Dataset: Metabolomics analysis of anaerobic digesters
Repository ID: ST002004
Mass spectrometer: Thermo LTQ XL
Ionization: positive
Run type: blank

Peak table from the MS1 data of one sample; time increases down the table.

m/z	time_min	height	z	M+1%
111.066	0.07	8.7e3	-	-
60.044	0.08	3.0e5	-	-
100.112	0.16	7.3e3	-	-
325.072	0.19	1.4e4	-	-
81.044	0.19	5.6e3	-	-
60.044	0.21	2.9e5	-	-
286.108	0.21	1.5e4	-	-
164.110	0.26	2.0e5	-	-
64.015	0.27	2.7e5	-	-
96.922	0.29	7.2e3	-	-
104.992	0.31	8.3e3	-	-
74.096	0.32	1.0e5	-	-
60.044	0.34	3.5e5	-	-
165.113	0.38	9.4e3	-	-
171.149	0.40	1.3e5	-	-
59.060	0.42	1.7e5	-	-
81.987	0.42	3.5e4	-	-
105.042	0.42	9.2e3	-	-
326.067	0.43	1.0e4	-	-
131.081	0.43	7.4e3	-	-
88.077	0.45	1.2e4	-	-
74.096	0.46	9.3e4	-	-
82.052	0.46	5.6e3	-	-
79.991	0.48	6.4e3	-	-
60.044	0.50	2.6e5	-	-
112.896	0.50	1.0e4	-	-
64.015	0.53	2.9e5	-	-
427.378	0.54	3.5e4	1	28
286.106	0.54	1.3e4	-	-
368.028	0.56	5.6e4	1	12
371.101	0.56	3.6e4	1	24
463.130	0.56	3.5e4	1	32
377.213	0.56	3.2e4	1	32
445.119	0.56	2.0e4	1	21
554.174	0.56	1.7e4	1	37
268.097	0.56	1.5e4	-	-
481.275	0.56	1.0e4	-	-
423.994	0.56	9.4e3	-	-
297.082	0.56	8.5e3	-	-
480.156	0.56	8.4e3	-	-
